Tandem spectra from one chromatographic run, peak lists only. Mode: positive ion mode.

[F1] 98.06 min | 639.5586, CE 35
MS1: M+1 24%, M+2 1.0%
strong (>30%): 622.679 389.298 406.916 390.385 621.838 611.609 407.767
medium (5-30%): 612.761 371.310 594.693 387.460 282.271 388.290 218.958

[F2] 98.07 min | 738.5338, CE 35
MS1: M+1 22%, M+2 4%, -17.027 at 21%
strong (>30%): 719.874 720.672 710.187 507.379 566.456 703.461 702.013 533.605 642.676
medium (5-30%): 426.811 431.400 527.895 721.379 591.263

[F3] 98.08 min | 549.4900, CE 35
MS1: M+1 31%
strong (>30%): 531.420 239.260
medium (5-30%): 532.085 513.676 465.266 253.204 237.200 398.824 530.740 461.508 322.118 312.124 463.359 480.998

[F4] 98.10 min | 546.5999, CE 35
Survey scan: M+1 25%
strong (>30%): 528.720 294.361 511.254
medium (5-30%): 295.138 505.141 529.625 404.877 504.382 490.579 497.335 292.347 482.328 365.333 509.491

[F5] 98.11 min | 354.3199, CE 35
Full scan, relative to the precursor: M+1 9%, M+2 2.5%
strong (>30%): 313.270 331.152
medium (5-30%): 336.335 295.311

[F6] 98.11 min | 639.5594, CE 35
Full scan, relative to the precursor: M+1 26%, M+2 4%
strong (>30%): 389.376 622.541 621.712 406.812 390.356
medium (5-30%): 408.024 282.201 611.590 612.587 594.397 371.445 283.289 387.382 372.258

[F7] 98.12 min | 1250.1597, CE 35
strong (>30%): 995.892 1234.015 743.197 1183.226 1231.683
medium (5-30%): 1098.622 1180.908 1204.966 981.912 582.465 1129.497

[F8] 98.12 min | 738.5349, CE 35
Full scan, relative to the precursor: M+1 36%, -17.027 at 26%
strong (>30%): 729.075 668.666 707.663 694.644 729.817 720.493
medium (5-30%): 554.355 625.652 719.718 627.595 549.556 680.429 385.414 695.549

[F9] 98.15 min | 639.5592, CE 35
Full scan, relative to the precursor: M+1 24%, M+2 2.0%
strong (>30%): 389.321 621.497 407.063
medium (5-30%): 387.409 371.356 611.637 622.481 369.181 556.068 593.261 487.281 205.133
weak (<5%): 563.368

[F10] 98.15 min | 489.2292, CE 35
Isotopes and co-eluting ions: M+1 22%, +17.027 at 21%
strong (>30%): 383.220 369.267 471.236 293.028 229.041 247.130 453.303
medium (5-30%): 458.416 317.178 209.240 262.998 440.406 143.040 443.337

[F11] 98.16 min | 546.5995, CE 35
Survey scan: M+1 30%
strong (>30%): 296.371
medium (5-30%): 529.360 528.294
weak (<5%): 294.272

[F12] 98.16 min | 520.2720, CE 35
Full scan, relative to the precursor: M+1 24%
strong (>30%): 489.130
medium (5-30%): 270.318 269.277 369.231 383.166
weak (<5%): 502.566 503.788 501.678 488.095

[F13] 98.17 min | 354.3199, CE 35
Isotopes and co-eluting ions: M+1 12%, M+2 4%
strong (>30%): 313.229 331.153
medium (5-30%): 336.406

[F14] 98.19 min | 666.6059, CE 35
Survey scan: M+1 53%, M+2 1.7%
strong (>30%): 648.790 643.475 657.821 649.664 620.737 398.932 277.316 216.158 558.102 603.197 505.544
medium (5-30%): 636.582 454.409 379.961

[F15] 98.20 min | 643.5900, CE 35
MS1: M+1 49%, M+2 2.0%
strong (>30%): 625.493
medium (5-30%): 597.601 594.641 356.129 612.173 497.352 581.580 529.334 495.106 335.398 634.726 556.623 608.330 600.129

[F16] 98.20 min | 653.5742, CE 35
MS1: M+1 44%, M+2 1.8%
strong (>30%): 383.289 636.648
medium (5-30%): 401.381 384.437 355.345 201.062 369.314 635.790 215.011 371.329 389.360 402.278 191.044 243.048

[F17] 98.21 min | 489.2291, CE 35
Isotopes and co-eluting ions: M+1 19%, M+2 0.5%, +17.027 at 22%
strong (>30%): 383.272 229.055 293.098 369.226
medium (5-30%): 471.457 265.213 263.108 232.991 207.231 141.903 247.130 430.677 185.098 188.995

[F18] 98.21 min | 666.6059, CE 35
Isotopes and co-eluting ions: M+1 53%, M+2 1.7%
strong (>30%): 650.546 622.634 636.238 652.551 625.718 399.334
medium (5-30%): 317.063 649.624 637.479 646.899 358.308 430.006 618.481 369.370

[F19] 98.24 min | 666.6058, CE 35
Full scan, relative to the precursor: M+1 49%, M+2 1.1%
strong (>30%): 648.668 624.427 649.315
medium (5-30%): 625.174 620.096 635.273 623.736 610.029 621.098 639.283 650.235 604.985 606.255 574.573

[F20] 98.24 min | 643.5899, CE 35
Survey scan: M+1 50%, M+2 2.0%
strong (>30%): 625.469 335.399 455.811 626.526
medium (5-30%): 557.355 596.963 406.253 634.587 374.288 466.504 613.230 614.951 500.577 559.534

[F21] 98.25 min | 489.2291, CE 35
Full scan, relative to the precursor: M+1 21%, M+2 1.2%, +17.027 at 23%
strong (>30%): 383.262 293.118 229.155 369.184
medium (5-30%): 247.070 443.434 233.077 471.408 231.233 470.396 209.083 263.189 203.037 265.139

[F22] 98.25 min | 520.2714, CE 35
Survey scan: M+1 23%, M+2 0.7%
strong (>30%): 489.182
medium (5-30%): 369.228
weak (<5%): 297.250 268.315 293.207

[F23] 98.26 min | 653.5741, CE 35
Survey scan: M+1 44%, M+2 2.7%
strong (>30%): 383.384 401.191 201.107
medium (5-30%): 635.862 215.028 636.648 384.400 389.339 219.129 407.019 229.106 355.438 371.367 246.924

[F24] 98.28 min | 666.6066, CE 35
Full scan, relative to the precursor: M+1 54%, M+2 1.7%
strong (>30%): 648.562 530.940 630.559 647.658 625.574 620.291
medium (5-30%): 599.554 612.421 606.733 418.003 617.410 305.161 257.231 649.549

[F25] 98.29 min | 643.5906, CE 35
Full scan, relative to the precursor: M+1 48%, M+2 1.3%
strong (>30%): 625.503 626.138 406.488
medium (5-30%): 343.887 624.823 608.260 597.453 536.337 209.144 336.414 483.689 478.472 616.873 594.900

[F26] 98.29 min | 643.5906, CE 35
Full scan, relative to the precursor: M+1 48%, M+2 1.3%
strong (>30%): 626.857 627.507 459.361
medium (5-30%): 577.683 333.374 441.199 615.889 568.335 584.317 613.412 598.850 515.853 609.157 319.244

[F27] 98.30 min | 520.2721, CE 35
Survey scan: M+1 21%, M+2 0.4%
strong (>30%): 489.151
medium (5-30%): 369.120 383.177
weak (<5%): 293.142

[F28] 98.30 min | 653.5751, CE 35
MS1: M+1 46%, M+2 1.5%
strong (>30%): 383.320 401.238 384.307 636.607
medium (5-30%): 389.297 635.599 355.351 229.176 201.041 218.995 215.201 333.260 402.291 371.420

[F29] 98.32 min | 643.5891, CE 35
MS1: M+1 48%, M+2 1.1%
strong (>30%): 627.250 459.434
medium (5-30%): 608.557 584.327 573.449 613.260 626.191 603.304 568.560 223.087 325.292 555.444 549.373 373.159

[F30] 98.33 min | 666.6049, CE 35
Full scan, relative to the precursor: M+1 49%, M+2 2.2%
strong (>30%): 650.273 311.309 283.350
medium (5-30%): 651.109 659.348 434.773 591.462 425.401 491.709 311.965 406.904 507.036 432.200 626.692

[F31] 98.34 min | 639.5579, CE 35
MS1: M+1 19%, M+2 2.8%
strong (>30%): 389.322 621.458 406.953
medium (5-30%): 611.550 387.109 369.270 371.289 606.775 337.052 319.328 630.055 603.130
weak (<5%): 579.609 604.205

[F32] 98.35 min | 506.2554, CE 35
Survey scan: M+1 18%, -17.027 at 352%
strong (>30%): 487.416 475.000 488.435 296.350
medium (5-30%): 313.181 418.998 489.355 282.317 462.746 464.807 221.272 295.274 374.772

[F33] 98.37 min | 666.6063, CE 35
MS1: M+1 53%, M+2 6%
strong (>30%): 649.223
medium (5-30%): 650.130 481.998 621.050 579.629 633.187 475.329 508.731 279.098 651.147 627.606 443.374 577.357 608.902

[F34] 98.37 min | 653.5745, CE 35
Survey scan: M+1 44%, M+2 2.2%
strong (>30%): 383.382 635.626
medium (5-30%): 389.202 401.254 201.109 215.042 355.337 369.255 341.244 371.402 327.218 617.527 407.113 323.351

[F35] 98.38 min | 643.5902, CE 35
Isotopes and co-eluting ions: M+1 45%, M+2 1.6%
strong (>30%): 626.621 627.350
medium (5-30%): 617.124 594.789 621.156 489.275 425.088 490.206 343.065 441.377 446.923 567.092 473.992 595.493

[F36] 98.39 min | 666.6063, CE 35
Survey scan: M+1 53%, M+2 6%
strong (>30%): 650.378 283.332 651.352
medium (5-30%): 636.075 623.468 627.454 626.573 621.686 601.059 553.748 435.093 601.683 633.683 458.290

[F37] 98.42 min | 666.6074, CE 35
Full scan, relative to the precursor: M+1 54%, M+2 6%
strong (>30%): 649.576
medium (5-30%): 621.104 593.772 611.358 642.660 279.218 607.638 389.241 311.150 608.426 530.034 625.762 643.628 397.477

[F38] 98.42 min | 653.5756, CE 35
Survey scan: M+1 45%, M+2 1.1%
strong (>30%): 383.305 635.604 401.311
medium (5-30%): 201.043 389.336 355.386 369.310 215.076 371.423 219.009 333.345 327.293 373.161 233.031

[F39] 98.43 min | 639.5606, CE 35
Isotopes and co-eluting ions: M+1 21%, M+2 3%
strong (>30%): 389.333 621.509 407.207
medium (5-30%): 611.717 387.394 369.281 371.400 205.081 303.207 275.200
weak (<5%): 345.411

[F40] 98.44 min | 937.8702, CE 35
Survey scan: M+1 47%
strong (>30%): 417.283
medium (5-30%): 430.705 684.638 617.326 893.763 507.318 820.928 333.281 431.411 937.872 433.225 873.259 903.794 905.255

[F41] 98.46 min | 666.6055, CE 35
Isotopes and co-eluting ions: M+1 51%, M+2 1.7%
strong (>30%): 649.805 649.203
medium (5-30%): 625.713 311.376 341.235 623.513 617.620 550.424 354.318 404.434 249.934 631.891 586.030 410.100

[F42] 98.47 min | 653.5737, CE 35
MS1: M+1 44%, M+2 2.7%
strong (>30%): 383.400 635.609 401.278
medium (5-30%): 201.070 407.061 369.262 389.276 333.293 634.884 355.265 215.070 371.284 243.137 373.261

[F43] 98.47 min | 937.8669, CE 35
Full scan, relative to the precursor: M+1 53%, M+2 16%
strong (>30%): 417.247 919.420 431.181
medium (5-30%): 920.094 613.100 685.572 669.463 329.290 345.321 536.528 687.400 434.977 731.772 535.445

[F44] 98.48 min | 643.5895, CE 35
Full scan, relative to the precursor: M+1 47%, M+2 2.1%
strong (>30%): 627.246 627.977 628.699
medium (5-30%): 599.265 517.488 338.409 569.152 460.415 547.444 578.454 534.321 587.324 378.425 551.564

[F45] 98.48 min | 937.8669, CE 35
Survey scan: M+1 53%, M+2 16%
strong (>30%): 417.235
medium (5-30%): 418.161 431.285 920.847 686.287 434.730 669.074 567.641 929.639
weak (<5%): 910.505 669.818 728.685 459.161 370.416

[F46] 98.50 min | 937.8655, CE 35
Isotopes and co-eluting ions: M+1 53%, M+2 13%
strong (>30%): 417.206
medium (5-30%): 435.355 431.292 655.512 919.489 920.111 685.790 920.793 891.413 924.439 277.141 415.221 839.756 451.098

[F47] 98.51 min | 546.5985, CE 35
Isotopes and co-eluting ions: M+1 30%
strong (>30%): 294.352 528.320 529.337
medium (5-30%): 504.722 479.396 414.962 464.292 484.543 324.974 326.232 449.190 233.239 262.822 375.119

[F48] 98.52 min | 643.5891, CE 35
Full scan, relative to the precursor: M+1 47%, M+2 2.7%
strong (>30%): 627.430 628.228
medium (5-30%): 571.353 578.719 477.769 382.469 586.039 240.161 601.791 237.199 313.378 587.165 336.324 332.231

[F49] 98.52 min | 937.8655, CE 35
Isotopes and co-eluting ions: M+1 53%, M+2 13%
strong (>30%): 417.200
medium (5-30%): 431.236 418.386 435.277 919.903 685.810 669.371 449.015 436.250 841.794 432.189 836.275 459.449 607.431

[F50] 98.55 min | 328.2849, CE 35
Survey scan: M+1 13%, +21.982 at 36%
strong (>30%): 310.221 309.238
medium (5-30%): 250.286 228.130
weak (<5%): 213.178 227.145 169.025 129.056 117.026 249.219

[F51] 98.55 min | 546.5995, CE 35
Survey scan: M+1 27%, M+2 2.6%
strong (>30%): 528.373 529.301 510.681 295.364
medium (5-30%): 485.470 381.374 511.374 523.803 209.100 499.898 460.112 459.303 502.329 536.745

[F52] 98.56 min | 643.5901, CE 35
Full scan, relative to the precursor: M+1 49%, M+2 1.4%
strong (>30%): 628.424 627.522
medium (5-30%): 585.664 599.572 459.090 602.764 351.022 524.205 614.647 587.631 257.321 283.212 302.071 446.158

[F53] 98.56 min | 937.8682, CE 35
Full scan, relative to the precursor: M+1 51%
strong (>30%): 417.186 431.156 435.405
medium (5-30%): 920.766 686.000 795.012 333.153 894.245 449.876 364.355 391.147 687.361 669.437 719.873

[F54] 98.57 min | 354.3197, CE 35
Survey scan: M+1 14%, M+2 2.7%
strong (>30%): 313.306 331.170
medium (5-30%): 336.293 295.222

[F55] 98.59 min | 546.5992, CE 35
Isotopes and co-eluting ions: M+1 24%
strong (>30%): 296.348
medium (5-30%): 294.337

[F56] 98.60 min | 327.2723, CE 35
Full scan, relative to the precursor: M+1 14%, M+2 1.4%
strong (>30%): 282.305 310.257 309.265
medium (5-30%): 249.289 250.276
weak (<5%): 227.160 213.233 214.169 228.124 141.072

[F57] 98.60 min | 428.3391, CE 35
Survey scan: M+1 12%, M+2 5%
strong (>30%): 410.260 387.167 397.338
medium (5-30%): 412.385 409.372 359.233 369.335 380.868 354.398 289.224 299.346 189.135 399.772 205.237

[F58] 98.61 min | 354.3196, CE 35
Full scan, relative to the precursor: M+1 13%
strong (>30%): 313.258 331.153
medium (5-30%): 336.326 295.278
weak (<5%): 129.000

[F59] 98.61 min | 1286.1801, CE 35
strong (>30%): 1213.796 1241.105 1187.203 955.983 1161.795

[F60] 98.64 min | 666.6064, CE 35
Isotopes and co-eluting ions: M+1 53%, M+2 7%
strong (>30%): 648.609 647.514 455.337
medium (5-30%): 525.460 617.470 603.370 353.211 592.488 397.240 521.082 336.157 520.392 410.506 625.931

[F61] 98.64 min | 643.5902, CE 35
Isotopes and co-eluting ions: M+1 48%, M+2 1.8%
strong (>30%): 625.448 335.371 634.288 446.077
medium (5-30%): 356.220 340.332 551.025 597.132 394.211 607.630 606.050 412.442 282.275 323.273

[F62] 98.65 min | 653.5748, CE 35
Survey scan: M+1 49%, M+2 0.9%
strong (>30%): 383.334
medium (5-30%): 401.197 636.786 635.754 201.150 389.325 333.276 215.122 371.313 355.289 402.461 341.254 373.268 229.097

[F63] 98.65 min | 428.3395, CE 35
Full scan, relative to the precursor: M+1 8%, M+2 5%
strong (>30%): 410.384 409.393 412.261
medium (5-30%): 397.242 307.203 371.727 382.261 233.094 285.020 231.231 379.188 164.802 271.274 383.199

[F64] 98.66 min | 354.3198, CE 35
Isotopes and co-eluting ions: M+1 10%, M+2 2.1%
strong (>30%): 313.262 331.077
medium (5-30%): 336.303 326.404 295.323

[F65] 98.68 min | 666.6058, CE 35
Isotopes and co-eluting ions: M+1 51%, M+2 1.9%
strong (>30%): 648.242 649.526
medium (5-30%): 499.481 617.160 283.863 623.601 324.234 650.156 313.159 624.926 251.197 551.506 347.046 604.334

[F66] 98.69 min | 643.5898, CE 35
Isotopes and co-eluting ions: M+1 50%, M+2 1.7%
strong (>30%): 625.488
medium (5-30%): 372.383 583.770 371.072 596.634 624.326 544.715 309.053 495.575 409.078 562.091 482.748 209.226 308.287

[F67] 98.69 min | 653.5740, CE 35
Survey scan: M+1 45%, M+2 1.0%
strong (>30%): 383.335 384.375 401.258
medium (5-30%): 636.656 635.568 389.358 355.305 201.019 369.364 219.049 215.108 333.340 187.040 243.123

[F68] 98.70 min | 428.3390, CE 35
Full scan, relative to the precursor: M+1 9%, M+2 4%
strong (>30%): 409.767 382.096
medium (5-30%): 412.387 369.364 282.087 383.764 253.015 422.703 271.006 365.228 302.322 392.399 388.314 401.452

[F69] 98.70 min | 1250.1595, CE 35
strong (>30%): 1233.967 995.776
medium (5-30%): 981.671 743.594 1013.481

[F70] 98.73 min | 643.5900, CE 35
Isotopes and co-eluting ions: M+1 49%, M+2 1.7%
strong (>30%): 625.663 596.843
medium (5-30%): 597.698 336.725 346.147 446.214 614.427 305.100 507.129 603.093 482.709 488.951 344.096 611.467

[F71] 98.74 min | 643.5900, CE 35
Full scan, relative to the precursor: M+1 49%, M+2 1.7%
strong (>30%): 627.222
medium (5-30%): 626.286 335.265 311.255 628.068 459.476 357.153 523.087 560.556 504.804
weak (<5%): 603.553 575.137 356.393 431.515

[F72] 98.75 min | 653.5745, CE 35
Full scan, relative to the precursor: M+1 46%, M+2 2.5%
strong (>30%): 383.304
medium (5-30%): 401.214 384.366 636.645 369.372 355.344 201.007 389.337 215.113 635.741 219.085 406.927 371.388 341.272

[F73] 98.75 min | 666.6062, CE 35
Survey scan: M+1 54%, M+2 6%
strong (>30%): 283.248 650.563 649.565 651.377 619.422 632.807
medium (5-30%): 525.772 312.843 560.421 587.341 529.116 636.562 429.842 407.335

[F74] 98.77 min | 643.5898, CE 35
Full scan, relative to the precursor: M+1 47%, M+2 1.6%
strong (>30%): 627.454 626.460
medium (5-30%): 522.977 419.351 504.125 483.408 459.409 624.812 609.510 527.168 394.407 546.382 515.197
weak (<5%): 584.493

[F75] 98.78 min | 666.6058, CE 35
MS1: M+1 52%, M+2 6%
strong (>30%): 650.405 311.305
medium (5-30%): 651.410 622.610 645.406 636.614 282.771 633.379 625.192 479.256 389.168 386.152 407.319 608.715

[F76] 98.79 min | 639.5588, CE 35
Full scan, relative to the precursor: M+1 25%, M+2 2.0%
strong (>30%): 621.596 389.337
medium (5-30%): 407.243 371.358 611.598 467.524 387.058
weak (<5%): 430.257 328.305 622.726

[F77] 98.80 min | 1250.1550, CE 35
strong (>30%): 1233.930 995.706
medium (5-30%): 981.649 743.521
weak (<5%): 1013.488 1234.910

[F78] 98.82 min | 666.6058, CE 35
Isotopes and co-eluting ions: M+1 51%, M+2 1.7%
strong (>30%): 649.550 648.504
medium (5-30%): 650.392 603.216 631.646 311.357 625.679 312.197 299.234 476.714 551.770 644.756 407.250 659.224

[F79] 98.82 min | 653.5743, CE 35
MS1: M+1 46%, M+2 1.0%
strong (>30%): 383.434 635.560 401.299
medium (5-30%): 201.070 389.337 369.370 215.052 355.368 219.201 373.313 371.287 187.085 333.346 341.264

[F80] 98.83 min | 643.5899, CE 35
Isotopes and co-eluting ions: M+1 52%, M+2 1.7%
strong (>30%): 627.413 626.579 523.284
medium (5-30%): 595.215 357.202 609.228 566.219 568.696 542.642 344.398 330.258 505.349 292.230 514.460

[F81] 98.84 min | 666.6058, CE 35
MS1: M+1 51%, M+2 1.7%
strong (>30%): 311.380 283.337 650.649
medium (5-30%): 651.542 626.912 633.604 418.501 659.044 459.934 643.936 423.330 601.493 642.892 341.351

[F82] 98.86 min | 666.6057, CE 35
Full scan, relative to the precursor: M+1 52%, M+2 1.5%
strong (>30%): 649.889 648.835
medium (5-30%): 407.068 625.779 434.759 494.869 599.704 545.662 412.321 457.176 509.665 658.767 477.395 261.164

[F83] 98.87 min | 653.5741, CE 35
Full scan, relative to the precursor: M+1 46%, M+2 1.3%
strong (>30%): 383.390 635.550
medium (5-30%): 401.346 201.013 369.349 389.302 371.312 355.351 327.248 218.948 341.337 350.998 215.164 319.309

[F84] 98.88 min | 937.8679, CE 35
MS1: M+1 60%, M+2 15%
strong (>30%): 417.285 431.235 919.675
medium (5-30%): 685.698 770.913 433.253 369.203 434.906 933.269 874.557 905.411 593.684 911.201 641.534

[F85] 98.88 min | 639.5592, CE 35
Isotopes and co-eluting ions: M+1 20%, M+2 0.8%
strong (>30%): 389.241 621.543 407.048
medium (5-30%): 406.205 371.347 611.811 387.108
weak (<5%): 283.282 411.665 404.770 557.690 419.398 205.224 391.257

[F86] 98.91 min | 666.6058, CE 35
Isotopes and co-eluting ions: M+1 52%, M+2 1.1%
strong (>30%): 649.771 648.967 625.935
medium (5-30%): 311.260 618.468 407.462 607.498 621.840 396.171 603.344 502.123 268.093 537.693 557.657

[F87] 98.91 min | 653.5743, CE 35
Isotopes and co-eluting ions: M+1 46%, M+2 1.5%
strong (>30%): 383.406 635.631
medium (5-30%): 401.331 389.144 201.048 371.437 355.357 219.039 406.996 215.142 313.312 229.016 187.067 373.026

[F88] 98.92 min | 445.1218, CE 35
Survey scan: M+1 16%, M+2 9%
strong (>30%): 429.086 426.336 427.394 371.927
medium (5-30%): 417.658 382.946 399.162 384.943 259.186 406.837 190.821 147.019 395.029 371.032

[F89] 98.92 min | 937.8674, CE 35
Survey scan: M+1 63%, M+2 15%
strong (>30%): 431.145 417.346 435.257 416.745 919.650
medium (5-30%): 685.579 415.409 669.124 615.479 633.908 724.152 449.270 920.331 870.651

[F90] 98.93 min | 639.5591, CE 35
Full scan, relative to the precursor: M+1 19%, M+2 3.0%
strong (>30%): 621.449 389.358 406.981
medium (5-30%): 611.670 371.246 387.298
weak (<5%): 406.247 593.604 622.789

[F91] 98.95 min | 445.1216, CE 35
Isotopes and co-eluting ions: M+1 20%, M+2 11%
strong (>30%): 429.120 371.905
medium (5-30%): 426.381 427.348 191.145 370.858 390.212 303.190 386.446 208.863 330.935
weak (<5%): 428.024 362.350 221.184

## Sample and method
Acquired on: LTQ-FT (Thermo Fisher Scientific)
Sample: blank injection
Study: LC-MS analysis of parsley
Repository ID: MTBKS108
